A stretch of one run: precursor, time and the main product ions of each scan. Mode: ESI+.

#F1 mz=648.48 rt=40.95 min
Product m/z	rel. int.
283.263	100.00
233.175	90.72
227.200	88.82
307.263	44.82
359.028	37.21
355.070	34.77
185.154	27.08
416.146	23.95
285.010	22.05
299.061	21.30
291.216	19.96
264.065	18.51
362.138	16.56
278.888	14.28
251.186	14.10
309.227	14.05
296.934	14.01
199.169	13.54
304.097	13.51
234.178	13.34
356.069	12.17
367.272	12.08

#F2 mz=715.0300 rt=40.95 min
Product m/z	rel. int.
227.200	100.00
175.133	61.23
233.174	27.10
157.122	25.83
149.023	22.33
301.141	15.42
359.029	11.81
307.263	9.91
384.232	9.86
228.204	7.23
399.253	7.14
299.061	6.94
413.267	6.24
159.138	6.21
285.011	6.18
176.137	5.32
355.070	5.26
291.217	4.82
167.034	4.56
385.236	4.33
679.460	3.99
621.417	3.91

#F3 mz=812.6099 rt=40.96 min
Product m/z	rel. int.
199.169	100.00
227.200	95.95
228.204	15.55
200.173	13.79
59.050	8.48
89.060	4.42
71.086	3.43
57.071	3.22
95.086	2.94
81.071	2.80
87.045	2.34
85.102	2.26
57.034	1.81
117.091	1.74
115.076	1.67
149.023	1.51
133.086	1.45
113.060	1.32
83.086	1.28
73.029	1.17
109.102	1.14
229.207	1.13

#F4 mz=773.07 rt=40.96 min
Product m/z	rel. int.
233.175	100.00
409.346	69.87
291.216	28.59
307.263	25.44
427.357	25.29
359.028	17.61
391.336	17.60
301.141	16.89
234.178	14.17
349.258	13.07
381.352	12.10
309.227	12.01
367.267	11.57
737.501	11.07
251.184	10.48
303.267	10.31
621.420	10.31
679.459	10.25
413.267	9.69
313.274	9.23
407.298	9.03
505.334	8.65

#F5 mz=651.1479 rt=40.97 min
Product m/z	rel. int.
175.133	100.00
227.200	98.54
171.138	67.14
233.175	43.82
157.122	38.67
283.263	32.42
307.263	23.10
149.023	18.97
359.028	16.16
228.204	14.76
169.026	12.63
199.169	12.43
285.009	12.40
309.278	11.82
299.062	10.93
176.136	10.63
383.885	10.46
291.216	9.76
355.069	8.61
159.138	7.71
177.113	7.17
284.267	7.03

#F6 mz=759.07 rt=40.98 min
Product m/z	rel. int.
175.133	100.00
227.200	57.08
233.175	54.05
413.266	39.94
157.122	35.55
359.028	15.45
409.346	13.48
414.269	13.10
301.141	12.81
299.061	11.38
291.216	11.19
159.138	10.03
261.221	9.79
176.136	8.76
234.178	8.64
307.264	8.29
329.177	8.18
355.070	8.11
427.358	7.00
173.117	6.59
285.009	6.25
251.184	5.96

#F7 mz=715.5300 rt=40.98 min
Product m/z	rel. int.
227.200	100.00
175.133	50.54
233.175	24.93
149.023	18.96
157.122	18.68
228.204	12.55
384.232	8.48
301.140	8.28
359.028	7.45
307.264	5.88
176.136	5.86
291.214	5.42
159.138	5.12
299.062	4.99
355.068	4.99
310.311	4.79
285.009	4.56
234.178	4.18
399.252	4.01
309.227	3.49
167.034	3.39
386.246	3.31

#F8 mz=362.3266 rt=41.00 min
Product m/z	rel. int.
71.086	100.00
57.071	90.67
95.086	72.61
85.102	65.62
109.102	41.85
97.102	41.80
83.086	40.80
81.071	40.33
327.289	37.13
69.071	23.55
123.117	22.47
67.055	17.46
111.117	14.65
57.034	13.49
129.018	12.08
75.045	11.45
328.293	9.31
137.133	8.61
149.023	8.09
271.263	7.86
55.055	7.62
99.117	6.49

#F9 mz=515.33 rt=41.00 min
Product m/z	rel. int.
403.203	100.00
347.141	44.56
498.394	28.96
404.206	26.42
348.144	11.51
291.078	10.22
459.266	9.22
499.398	8.75
149.023	6.18
117.091	6.09
405.209	4.32
115.076	4.08
460.270	3.27
175.133	2.75
468.383	2.38
197.037	1.89
349.148	1.60
292.081	1.57
513.337	1.54
311.164	1.53
157.122	1.52
385.192	1.40

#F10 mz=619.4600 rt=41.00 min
Product m/z	rel. int.
175.133	100.00
233.175	39.70
157.122	38.55
133.086	13.61
149.024	12.03
176.136	10.50
199.169	9.17
159.138	8.28
291.216	8.06
359.029	7.31
227.201	6.96
264.066	6.56
505.335	6.36
307.263	5.98
563.374	5.47
234.178	5.40
362.140	5.29
173.118	5.20
447.292	5.19
251.185	5.10
285.009	5.00
158.126	4.88

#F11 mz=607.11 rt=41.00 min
Product m/z	rel. int.
227.200	100.00
175.133	98.29
171.138	77.59
233.175	41.65
157.122	39.87
255.232	23.99
133.086	22.64
283.263	21.37
149.023	15.11
143.107	10.32
169.026	9.91
176.136	9.48
199.169	8.95
228.203	8.25
172.141	7.63
309.279	7.54
159.138	7.24
291.216	6.75
177.112	6.08
309.227	5.53
173.117	5.35
284.266	4.99

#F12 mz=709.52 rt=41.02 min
Product m/z	rel. int.
175.133	100.00
149.023	81.88
157.122	48.68
233.175	47.24
255.232	20.03
167.034	17.72
359.028	16.52
241.216	13.34
307.263	12.33
171.138	11.80
291.216	10.66
176.136	10.60
367.279	10.42
159.138	9.75
355.069	9.23
285.009	8.64
299.062	8.47
227.200	8.45
150.027	6.56
234.178	6.51
353.302	6.41
360.029	6.16

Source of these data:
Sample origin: Theonella swinhoei
Instrument: Q Exactive
Preparation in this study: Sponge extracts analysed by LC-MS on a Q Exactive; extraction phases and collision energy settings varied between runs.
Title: Theonella swinhoei (white chemotype)
